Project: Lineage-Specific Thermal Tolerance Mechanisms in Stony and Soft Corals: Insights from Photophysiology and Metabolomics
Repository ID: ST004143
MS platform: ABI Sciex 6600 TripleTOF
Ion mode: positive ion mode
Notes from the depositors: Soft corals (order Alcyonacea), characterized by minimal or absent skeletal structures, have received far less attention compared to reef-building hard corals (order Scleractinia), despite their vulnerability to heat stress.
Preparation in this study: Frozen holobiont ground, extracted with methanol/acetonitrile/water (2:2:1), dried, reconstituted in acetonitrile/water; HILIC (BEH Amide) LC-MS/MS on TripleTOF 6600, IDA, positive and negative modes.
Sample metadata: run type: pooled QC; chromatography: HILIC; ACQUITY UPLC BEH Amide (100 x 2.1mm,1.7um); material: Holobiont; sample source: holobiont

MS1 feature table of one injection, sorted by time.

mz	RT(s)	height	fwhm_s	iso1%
148.097	359	1.0e7	6	7
174.076	359	7.2e6	4	-
118.086	359	6.3e6	17	-
82.065	359	5.0e6	13	-
159.113	359	3.5e6	7	-
177.087	359	3.3e6	9	-
193.120	359	3.0e6	14	-
99.067	359	2.1e6	13	-
216.123	359	2.0e6	8	-
383.145	359	1.7e6	11	-
144.066	359	1.5e6	11	-
132.066	359	1.5e6	8	-
130.086	359	1.3e6	6	-
97.040	359	1.1e6	11	-
128.071	359	4.2e6	11	-
161.082	359	2.2e6	12	-
186.077	359	1.5e6	12	-
121.089	359	1.4e6	5	-
190.119	359	1.4e6	11	-
111.092	359	1.1e6	14	-
137.082	359	1.1e6	11	-
564.159	359	1.0e6	7	-
381.079	360	1.5e7	3	12
90.055	360	2.6e6	4	-
117.066	360	2.5e6	7	-
150.078	360	1.9e6	17	-
201.088	360	1.9e6	9	-
85.051	360	1.6e6	11	-
425.114	360	1.3e6	3	-
84.081	360	1.2e6	7	-
145.061	360	1.1e6	9	-
190.144	360	5.2e6	9	-
120.056	360	2.2e6	22	-
114.066	360	1.6e6	11	-
123.067	360	1.2e6	8	-
177.114	360	1.1e6	8	-
174.103	360	1.1e6	12	-
160.108	361	2.3e6	4	-
303.192	361	2.0e6	3	-
91.050	361	1.3e6	8	-
126.077	362	8.8e6	14	-
99.055	362	6.1e6	26	-
112.062	362	4.5e6	10	-
275.124	362	4.5e6	4	-
114.091	362	4.2e6	7	-
359.181	362	3.9e6	3	23
163.073	362	1.2e6	11	-
235.129	362	1.2e6	5	-
72.081	362	1.0e6	11	-
112.076	362	1.0e6	11	-
98.071	362	5.4e6	9	-
117.066	362	4.3e6	3	-
204.087	362	4.3e6	5	-
127.073	362	1.6e6	3	-
185.082	362	1.5e6	13	-
116.071	362	1.1e6	11	-
175.108	362	1.1e6	4	-
134.081	363	1.4e7	2	-
186.112	363	4.0e6	4	-
188.128	363	2.6e6	15	-
216.098	363	2.0e6	4	-
192.138	363	1.8e6	11	-
250.129	363	1.8e6	6	-
208.118	363	1.1e6	9	-
222.134	364	6.3e6	3	-
170.118	364	5.5e6	4	-
184.058	364	3.9e6	12	-
204.123	364	3.5e6	5	-
144.077	364	1.6e6	3	-
144.928	364	1.3e6	7	-
217.129	364	1.3e6	3	-
140.093	364	1.2e6	12	-
75.055	364	1.1e6	13	-
229.155	364	1.2e7	4	11
198.149	364	3.3e6	7	-
240.063	364	1.5e6	3	-
115.050	364	9.9e5	13	-
203.105	365	1.3e7	3	-
184.097	365	6.9e6	3	-
142.086	365	4.9e6	3	-
129.055	365	2.0e6	3	-
246.071	366	4.8e6	3	-
206.139	366	3.4e6	3	-
237.146	366	1.9e6	3	-
317.134	366	1.9e6	3	-
286.064	366	1.5e6	3	-
112.087	366	1.5e6	13	-
172.133	366	1.3e6	3	-
180.978	366	9.9e5	8	-
104.071	366	2.8e6	3	-
196.097	366	1.4e6	7	-
189.123	367	2.2e6	3	-
262.982	367	2.2e6	7	-
132.077	367	1.8e6	7	-
214.105	367	1.8e6	7	-
182.079	368	5.5e6	9	-
184.133	368	4.1e6	3	-
1188.596	368	2.5e6	8	-
241.155	369	1.5e7	5	14
168.946	369	1.1e7	9	-
208.938	369	5.3e6	9	-
636.793	369	4.1e6	7	-
1122.626	369	2.6e6	8	35
381.878	369	2.1e6	8	-
235.921	369	1.7e6	9	-
236.922	369	1.1e6	9	-
570.847	369	1.1e6	7	-
1164.636	369	1.0e6	7	-
231.170	370	7.8e6	4	-
826.739	370	6.7e6	7	-
1082.632	370	6.3e6	7	-
1016.660	370	5.5e6	7	32
742.756	370	3.8e6	7	-
846.743	370	3.5e6	5	-
130.958	370	3.1e6	8	-
275.914	370	2.6e6	8	-
344.985	370	2.4e6	10	-
712.258	370	2.4e6	7	-
358.893	370	2.3e6	8	-
732.255	370	2.0e6	5	44
487.843	370	2.0e6	7	-
996.667	370	2.0e6	8	-
804.761	370	2.0e6	7	-
689.775	370	1.9e6	7	-
910.722	370	1.8e6	9	-
73.197	370	1.7e6	7	-
944.192	370	1.6e6	5	69
796.240	370	1.6e6	6	64
252.928	370	1.6e6	7	-
766.743	370	1.5e6	6	-
1038.665	370	1.3e6	7	-
342.886	370	1.3e6	8	-
660.780	370	1.3e6	7	-
488.843	370	1.2e6	7	-
879.721	370	1.2e6	7	-
84.971	370	1.2e6	6	-
838.727	370	1.2e6	6	-
424.864	370	1.0e6	7	-
1113.631	370	1.0e6	7	-
146.019	370	1.0e6	7	-
77.641	370	1.0e6	7	-
711.757	370	1.4e7	7	-
740.778	370	1.4e7	5	14
678.771	370	1.3e7	7	-
976.667	370	1.3e7	7	-
674.806	370	1.1e7	7	27
572.807	370	8.8e6	5	-
780.769	370	7.8e6	5	37
756.809	370	7.1e6	5	29
890.705	370	5.4e6	7	13
519.825	370	4.0e6	5	-
901.703	370	3.9e6	5	-
845.758	370	3.4e6	7	-
912.694	370	3.4e6	7	-
886.732	370	3.4e6	5	-
838.812	370	3.0e6	4	-
815.748	370	2.9e6	6	-
864.750	370	2.8e6	5	-
583.811	370	2.1e6	5	-
765.240	370	2.1e6	5	-
1135.614	370	2.1e6	7	-
1034.712	370	2.1e6	5	-
941.720	370	2.0e6	5	-
930.727	370	1.9e6	7	-
679.273	370	1.9e6	7	-
573.307	370	1.8e6	5	-
888.712	370	1.7e6	6	-
663.834	370	1.7e6	3	-
1100.669	370	1.5e6	5	-
762.766	370	1.4e6	8	-
889.747	370	1.4e6	7	-
844.724	370	1.4e6	6	-
891.206	370	1.3e6	5	-
1071.644	370	1.2e6	6	-
1060.648	370	1.2e6	7	-
835.755	370	1.2e6	7	-
396.906	370	1.1e6	5	-
718.796	370	1.1e6	5	-
913.196	370	1.0e6	6	-
692.855	371	1.5e7	5	11
620.972	371	1.5e7	4	15
650.845	371	1.4e7	5	14
515.008	371	1.4e7	4	15
708.887	371	1.3e7	4	14
750.897	371	1.2e7	4	18
578.962	371	1.1e7	4	15
726.936	371	1.1e7	4	17
732.848	371	9.2e6	4	17
774.858	371	8.6e6	4	18
784.737	371	8.3e6	7	-
848.720	371	7.8e6	6	9
822.782	371	7.8e6	4	13
702.975	371	7.7e6	3	-
795.739	371	7.4e6	6	14
594.802	371	6.3e6	5	-
832.900	371	6.3e6	4	-
798.820	371	6.2e6	4	18
646.794	371	6.0e6	3	-
859.711	371	5.6e6	7	16
856.861	371	5.4e6	4	-
